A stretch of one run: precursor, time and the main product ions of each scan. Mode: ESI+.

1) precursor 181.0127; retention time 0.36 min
TALL [above 33% of base peak]	102.9994	101.0036
MEDIUM [8-33%]	84.9604

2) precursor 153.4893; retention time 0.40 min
TALL [above 33% of base peak]	150.9510	79.0219
MEDIUM [8-33%]	123.0084	109.0111	63.9986	61.0115
SHORT [below 8%]	134.9197	123.9916	114.9864	101.0137	78.0141	72.9378	62.9908	62.0194

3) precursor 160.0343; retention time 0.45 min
TALL [above 33% of base peak]	82.0210	81.0177	80.0253	79.0219
MEDIUM [8-33%]	80.0212
SHORT [below 8%]	118.0019	72.0816	65.9944	63.9986

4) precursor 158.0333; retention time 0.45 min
TALL [above 33% of base peak]	80.0253	79.0219
MEDIUM [8-33%]	116.0055	80.0212
SHORT [below 8%]	107.0003	63.9986

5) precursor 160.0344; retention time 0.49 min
TALL [above 33% of base peak]	82.0210	81.0177	80.0253	79.0219
MEDIUM [8-33%]	80.0212
SHORT [below 8%]	118.0020	72.0816	65.9943	63.9986

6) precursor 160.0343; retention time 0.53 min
TALL [above 33% of base peak]	82.0210	81.0177	80.0253	79.0219
MEDIUM [8-33%]	80.0212
SHORT [below 8%]	118.0018	116.0055	72.0816	65.9944	63.9987

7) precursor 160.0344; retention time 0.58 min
TALL [above 33% of base peak]	82.0209	81.0177	80.0253	79.0219
MEDIUM [8-33%]	80.0212
SHORT [below 8%]	118.0018	116.0055	72.0816	65.9944	63.9986

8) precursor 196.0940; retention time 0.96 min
TALL [above 33% of base peak]	196.0939	136.9353	118.9248	105.9173	90.9481	61.0114
MEDIUM [8-33%]	151.9587	135.9272	133.9482	117.9173	116.0054	79.0218	72.9377	55.9352

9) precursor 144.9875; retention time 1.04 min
TALL [above 33% of base peak]	134.9195	123.9913	114.9861	79.0217	62.0192
MEDIUM [8-33%]	122.0191	121.9660	116.9091
SHORT [below 8%]	105.9807	100.0759	90.9480	72.9375	71.9299	61.0114

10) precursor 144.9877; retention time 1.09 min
TALL [above 33% of base peak]	134.9198	123.9916	114.9864	79.0219	62.0194
MEDIUM [8-33%]	122.0194	121.9663	61.0115
SHORT [below 8%]	116.9094	105.9810	100.0760	90.9482	70.9585	63.9984

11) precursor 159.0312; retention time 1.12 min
TALL [above 33% of base peak]	81.0178	79.0221
MEDIUM [8-33%]	128.9511	116.0057	55.9354
SHORT [below 8%]	153.9559	146.9616	135.9456	117.0034	107.0004	90.9485	72.9380	65.9945	63.9987

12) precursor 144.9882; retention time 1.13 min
TALL [above 33% of base peak]	134.9200	123.9918	114.9866	79.0220	62.0195
MEDIUM [8-33%]	122.0197	121.9665
SHORT [below 8%]	116.9096	105.9813	100.0762	90.9481	71.9301	70.9586	61.0116

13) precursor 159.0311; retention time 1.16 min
TALL [above 33% of base peak]	81.0178	79.0220
MEDIUM [8-33%]	128.9510	116.0057	55.9354
SHORT [below 8%]	153.9560	146.9615	135.9454	117.0032	107.9981	107.0004	72.9380	65.9944	63.9987

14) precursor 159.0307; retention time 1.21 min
TALL [above 33% of base peak]	81.0176	79.0218
MEDIUM [8-33%]	128.9506	116.0053	55.9352
SHORT [below 8%]	153.9557	146.9611	135.9452	117.0032	107.9979	107.0001	90.9482	72.9378	63.9985

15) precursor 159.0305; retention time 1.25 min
TALL [above 33% of base peak]	81.0174	79.0217
MEDIUM [8-33%]	128.9505	116.0052	55.9351
SHORT [below 8%]	153.9554	146.9609	135.9449	117.0029	107.9980	106.9999	90.9480	72.9377	63.9984

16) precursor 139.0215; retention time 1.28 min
TALL [above 33% of base peak]	116.0056	107.0004
MEDIUM [8-33%]	86.0043	79.0220	76.9990
SHORT [below 8%]	125.0108	120.0019	118.0021	108.9961	97.9952	95.0095	56.9658

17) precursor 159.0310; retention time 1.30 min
TALL [above 33% of base peak]	81.0177	79.0220
MEDIUM [8-33%]	146.9615	135.9454	128.9509	116.0056	55.9353
SHORT [below 8%]	153.9561	117.0032	107.9508	107.0003	90.9482	72.9380	63.9986

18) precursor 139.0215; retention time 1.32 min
TALL [above 33% of base peak]	116.0055	107.0003	86.0041
MEDIUM [8-33%]	79.0219	76.9989
SHORT [below 8%]	125.0106	120.0015	118.0017	109.0153	108.9958	97.9950	95.0093	67.9936	56.9657

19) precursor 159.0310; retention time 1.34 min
TALL [above 33% of base peak]	81.0177	79.0220
MEDIUM [8-33%]	146.9613	135.9454	128.9509	116.0056	55.9353
SHORT [below 8%]	153.9560	117.0034	107.9508	107.0004	90.9484	88.9690	72.9379

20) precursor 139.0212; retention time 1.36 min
TALL [above 33% of base peak]	116.0056	107.0004
MEDIUM [8-33%]	86.0043	79.0220	76.9990
SHORT [below 8%]	125.0108	118.0018	108.9961	107.9901	97.9952	95.0094	67.9936	56.9657

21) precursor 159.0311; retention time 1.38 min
TALL [above 33% of base peak]	81.0177	79.0220
MEDIUM [8-33%]	146.9614	135.9454	128.9509	116.0056	107.0003	72.9379	55.9353
SHORT [below 8%]	153.9560	117.0032	107.9508	90.9483	88.9690

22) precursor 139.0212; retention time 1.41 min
TALL [above 33% of base peak]	116.0053	107.0001
MEDIUM [8-33%]	86.0040	79.0218	76.9988
SHORT [below 8%]	125.0105	120.0016	108.9957	97.9947	95.0092	67.9935	56.9656

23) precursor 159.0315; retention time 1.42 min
TALL [above 33% of base peak]	128.9510	81.0178	79.0220	55.9354
MEDIUM [8-33%]	153.9561	146.9615	135.9455	116.0057	107.0004	90.9484
SHORT [below 8%]	125.9614	117.0034	88.9692	72.9380

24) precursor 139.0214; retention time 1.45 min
TALL [above 33% of base peak]	116.0055	107.0003
MEDIUM [8-33%]	95.0094	86.0042	79.0219	76.9989
SHORT [below 8%]	125.0107	118.0018	108.9955	97.9951	56.9657

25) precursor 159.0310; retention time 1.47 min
TALL [above 33% of base peak]	128.9509	81.0177	79.0219	55.9353
MEDIUM [8-33%]	153.9559	146.9613	135.9453	116.0055	107.0004	72.9379
SHORT [below 8%]	125.9611	117.0033	107.9508	90.9482

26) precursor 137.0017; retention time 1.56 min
TALL [above 33% of base peak]	116.0055	107.0003	86.0042
MEDIUM [8-33%]	95.0093	76.9989
SHORT [below 8%]	125.0106	120.0016	108.9955	97.9949	79.0219

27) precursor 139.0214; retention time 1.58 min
TALL [above 33% of base peak]	116.0055	107.0003
MEDIUM [8-33%]	125.0107	95.0093	86.0042	79.0219	76.9989
SHORT [below 8%]	121.0398	120.0018	108.9958	97.9952	56.9657

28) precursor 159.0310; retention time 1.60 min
TALL [above 33% of base peak]	128.9507	116.0054	81.0176	79.0219	55.9353
MEDIUM [8-33%]	153.9557	146.9612	135.9453	117.0030	107.0001	90.9482	72.9378
SHORT [below 8%]	125.9611	107.9508

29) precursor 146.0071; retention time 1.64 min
TALL [above 33% of base peak]	118.0653	116.0055	107.0003
MEDIUM [8-33%]	125.0107	86.0042
SHORT [below 8%]	118.9675	97.9949	95.0094	91.0548	79.0218	76.9987	62.0193

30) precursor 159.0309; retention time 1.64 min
TALL [above 33% of base peak]	128.9508	116.0055	81.0177	79.0219	55.9353
MEDIUM [8-33%]	153.9559	146.9613	135.9453	107.9508	107.0002	90.9482	88.9691	72.9379
SHORT [below 8%]	125.9612

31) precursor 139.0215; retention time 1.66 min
TALL [above 33% of base peak]	116.0054	107.0003
MEDIUM [8-33%]	95.0093	86.0041	79.0219	76.9989
SHORT [below 8%]	125.0106	108.9950	97.9949	56.9657

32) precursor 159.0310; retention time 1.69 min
TALL [above 33% of base peak]	128.9509	116.0055	81.0177	79.0219	55.9353
MEDIUM [8-33%]	153.9558	146.9613	135.9454	117.0033	107.9508	107.0003	90.9483	88.9690	72.9379

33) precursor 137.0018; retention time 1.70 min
TALL [above 33% of base peak]	116.0055	107.0002	86.0042
MEDIUM [8-33%]	125.0107	76.9989
SHORT [below 8%]	120.0017	108.9956	107.9897	97.9951	95.0094	79.0218	56.9655

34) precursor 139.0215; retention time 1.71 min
TALL [above 33% of base peak]	116.0056	107.0004
MEDIUM [8-33%]	86.0043	79.0220	76.9990
SHORT [below 8%]	125.0107	120.0017	108.9956	97.9950	95.0094	56.9657

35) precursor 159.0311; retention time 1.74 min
TALL [above 33% of base peak]	146.9613	135.9454	128.9509	116.0056	81.0177	79.0220	55.9354
MEDIUM [8-33%]	153.9560	125.9612	107.9509	107.0004	90.9483	88.9691	72.9380

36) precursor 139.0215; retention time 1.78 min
TALL [above 33% of base peak]	116.0055	107.0003
MEDIUM [8-33%]	95.0094	86.0042	79.0219	76.9990	56.9657
SHORT [below 8%]	125.0107	108.9954	97.9950

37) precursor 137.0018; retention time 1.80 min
TALL [above 33% of base peak]	116.0054	107.0002	86.0041
MEDIUM [8-33%]	125.0104	95.0093	76.9989
SHORT [below 8%]	120.0013	108.9947	97.9948	56.9654

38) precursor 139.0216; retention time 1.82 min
TALL [above 33% of base peak]	116.0056	107.0004
MEDIUM [8-33%]	125.0108	86.0043	79.0220	76.9990	56.9657
SHORT [below 8%]	121.0401	120.0020	108.9954	97.9953	95.0094	67.9937

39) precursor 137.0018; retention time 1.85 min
TALL [above 33% of base peak]	116.0055	107.0004	86.0042
MEDIUM [8-33%]	95.0094	76.9990
SHORT [below 8%]	125.0105	108.9947	97.9949	95.0860	67.0549

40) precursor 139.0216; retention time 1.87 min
TALL [above 33% of base peak]	116.0056	107.0004
MEDIUM [8-33%]	86.0042	79.0219	76.9989	56.9657
SHORT [below 8%]	125.0107	120.0019	108.9950	97.9953	95.0094	67.9937

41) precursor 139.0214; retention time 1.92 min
TALL [above 33% of base peak]	116.0055	107.0003
MEDIUM [8-33%]	86.0042	79.0219	76.9990	56.9657
SHORT [below 8%]	125.0107	120.0017	108.9954	97.9952	95.0094

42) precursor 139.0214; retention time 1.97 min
TALL [above 33% of base peak]	116.0054	107.0002
MEDIUM [8-33%]	86.0041	79.0218	76.9989	56.9657
SHORT [below 8%]	125.0106	108.9949	97.9953	95.0093

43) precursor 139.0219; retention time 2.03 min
TALL [above 33% of base peak]	116.0057	107.0005
MEDIUM [8-33%]	95.0096	86.0044	79.0221	76.9991	56.9658
SHORT [below 8%]	125.0108	121.0402	108.9953	107.9901	97.9955	67.9937

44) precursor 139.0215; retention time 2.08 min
TALL [above 33% of base peak]	116.0054	107.0002	86.0041
MEDIUM [8-33%]	95.0093	79.0219	76.9989	56.9656
SHORT [below 8%]	125.0105	121.0399	120.0018	108.9952	97.9952	67.9934

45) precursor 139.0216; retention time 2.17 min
TALL [above 33% of base peak]	116.0055	107.0003
MEDIUM [8-33%]	86.0042	79.0219	76.9990	56.9657
SHORT [below 8%]	125.0106	121.0398	120.0019	108.9957	97.9956	95.0093

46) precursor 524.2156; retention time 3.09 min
TALL [above 33% of base peak]	524.2151
MEDIUM [8-33%]	464.1942	162.0547
SHORT [below 8%]	370.1570	300.1179	120.0445

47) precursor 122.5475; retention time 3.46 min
TALL [above 33% of base peak]	88.0238	79.0186
MEDIUM [8-33%]	70.0134	56.9657
SHORT [below 8%]	81.0177

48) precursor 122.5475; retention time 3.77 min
TALL [above 33% of base peak]	88.0239	79.0187
MEDIUM [8-33%]	70.0134	56.9658
SHORT [below 8%]	81.0178

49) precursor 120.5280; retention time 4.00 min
TALL [above 33% of base peak]	86.0042	79.0220
MEDIUM [8-33%]	95.0094	76.9990	63.9986
SHORT [below 8%]	80.0253	61.0116	56.9657

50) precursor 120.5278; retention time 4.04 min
TALL [above 33% of base peak]	86.0042	79.0219
MEDIUM [8-33%]	95.0094	76.9990	63.9986
SHORT [below 8%]	80.0253	61.0115	56.9657

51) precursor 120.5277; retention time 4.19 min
TALL [above 33% of base peak]	86.0041	79.0218
MEDIUM [8-33%]	95.0093	76.9989	63.9985
SHORT [below 8%]	80.0252	61.0115	56.9656

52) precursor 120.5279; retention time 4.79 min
TALL [above 33% of base peak]	86.0043	79.0220
MEDIUM [8-33%]	95.0094	76.9990	63.9987
SHORT [below 8%]	80.0253	61.0116	56.9658

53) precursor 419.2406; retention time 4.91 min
TALL [above 33% of base peak]	419.2386	239.1252
MEDIUM [8-33%]	203.1042
SHORT [below 8%]	355.2144	337.2054	319.1939	317.1697	221.1147	181.1220	111.0442

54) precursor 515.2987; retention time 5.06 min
TALL [above 33% of base peak]	515.2972
MEDIUM [8-33%]	497.2863	465.2599
SHORT [below 8%]	399.2514	377.3874	243.9701	211.1451	92.0036

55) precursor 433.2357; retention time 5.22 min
TALL [above 33% of base peak]	433.2360
MEDIUM [8-33%]	418.2119	377.1726
SHORT [below 8%]	376.1683	238.7900

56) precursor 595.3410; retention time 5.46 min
TALL [above 33% of base peak]	595.3401	531.2952	529.2820	511.2742
MEDIUM [8-33%]	572.3248	495.2416
SHORT [below 8%]	554.3115	496.2454	495.3079	480.2154	92.0092

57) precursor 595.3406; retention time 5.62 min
TALL [above 33% of base peak]	595.3381	510.3249	467.2822	449.2354	294.0759
MEDIUM [8-33%]	531.2958	494.2917	487.3076	465.2682	451.2500	280.0963	262.0865	261.0786	245.0470

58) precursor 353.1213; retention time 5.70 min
TALL [above 33% of base peak]	172.1152	116.0530	57.0707
MEDIUM [8-33%]	204.0869	88.0220	59.9911
SHORT [below 8%]	89.0425	72.0814	65.9356	55.0547

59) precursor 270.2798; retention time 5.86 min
TALL [above 33% of base peak]	270.2796
MEDIUM [8-33%]	158.1541	71.0865	57.0709
SHORT [below 8%]	243.7491	197.0312	187.8527	97.0638	59.9115

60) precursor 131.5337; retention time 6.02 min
TALL [above 33% of base peak]	97.0102	88.0050
MEDIUM [8-33%]	115.9646
SHORT [below 8%]	116.9725	78.9997

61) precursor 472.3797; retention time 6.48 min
TALL [above 33% of base peak]	472.3835	454.3683	427.3571	426.3748	205.1955	109.1017	95.0863
MEDIUM [8-33%]	367.3365	217.1960	161.1328	149.1326	123.1174	121.1021	107.0862

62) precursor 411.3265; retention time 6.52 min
TALL [above 33% of base peak]	411.3241	69.0708
MEDIUM [8-33%]	109.1016	83.0862
SHORT [below 8%]	393.3142	341.2470	315.2303	287.1993	245.1522	175.1115	161.0957	95.0858	81.0702	57.0706

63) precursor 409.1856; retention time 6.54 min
TALL [above 33% of base peak]	172.1162	116.0537	57.0711
MEDIUM [8-33%]	204.0883	59.9915
SHORT [below 8%]	128.1440	89.0605	89.0430	69.0708	55.0554

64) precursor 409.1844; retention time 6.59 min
TALL [above 33% of base peak]	172.1160	116.0536	57.0710
MEDIUM [8-33%]	204.0882	59.9914
SHORT [below 8%]	195.1237	89.0608	89.0428	83.0864	69.0709	55.0554

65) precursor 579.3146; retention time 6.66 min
TALL [above 33% of base peak]	579.3133
SHORT [below 8%]	493.0897	433.4129	382.7348	274.9215

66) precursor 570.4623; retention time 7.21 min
TALL [above 33% of base peak]	371.2309	133.0875	89.0610
MEDIUM [8-33%]	570.4622
SHORT [below 8%]	553.4256	385.4187	263.7154	177.1136	124.1152	92.0038	88.9492	72.9093

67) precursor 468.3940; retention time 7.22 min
TALL [above 33% of base peak]	283.1769	133.0869	89.0608
MEDIUM [8-33%]	177.1146
SHORT [below 8%]	451.3640	192.0598

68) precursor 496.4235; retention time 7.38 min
TALL [above 33% of base peak]	283.1762	133.0867	89.0609
MEDIUM [8-33%]	177.1134
SHORT [below 8%]	479.3943	415.0045	365.3867	240.2773	181.9767	178.1800

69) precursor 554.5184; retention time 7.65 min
TALL [above 33% of base peak]	554.5188	536.5074	60.0457
MEDIUM [8-33%]	298.2759	280.2656	262.2553	256.2651	95.0869	81.0711	57.0712
SHORT [below 8%]	316.2859	93.0711	69.0713	67.0554

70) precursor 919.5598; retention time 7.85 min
TALL [above 33% of base peak]	919.5560
MEDIUM [8-33%]	901.5371	691.3149	475.2107	92.0094
SHORT [below 8%]	491.4228	258.3089	135.8788	85.9483

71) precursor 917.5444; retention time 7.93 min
TALL [above 33% of base peak]	917.5445	589.2462	529.2232	487.2146
MEDIUM [8-33%]	501.2281	473.1974
SHORT [below 8%]	675.2816	567.2748	561.2529	459.2229	325.8671	240.2783	81.9518	80.8981

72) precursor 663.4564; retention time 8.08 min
TALL [above 33% of base peak]	663.4570	495.2687	439.2049	383.1420	327.0797	57.0710
MEDIUM [8-33%]	607.3936	551.3326
SHORT [below 8%]	639.2994	439.1443	251.0474	105.9090	89.1123

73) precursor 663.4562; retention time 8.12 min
TALL [above 33% of base peak]	663.4558	607.3928	495.2675	439.2050	383.1420	327.0789
MEDIUM [8-33%]	551.3303	57.0711
SHORT [below 8%]	251.0485

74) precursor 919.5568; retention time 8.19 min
TALL [above 33% of base peak]	919.5529	591.2612	559.2335	531.2413
MEDIUM [8-33%]	515.2445	513.2245	504.2493	503.2440	485.2302
SHORT [below 8%]	855.6437	550.7877	487.3702	467.5162	73.0144

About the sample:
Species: Ocimum tenuiflorum
Mass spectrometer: Q Exactive
Preparation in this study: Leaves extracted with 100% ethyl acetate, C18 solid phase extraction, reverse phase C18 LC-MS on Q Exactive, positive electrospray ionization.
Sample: material: leaves; method: Q Exactive, reverse phase C18, ESI positive; extract: ethyl acetate (100%)
Dataset: sdiv ecometabolomics toydataset
Tags: ecometabolomics
MassIVE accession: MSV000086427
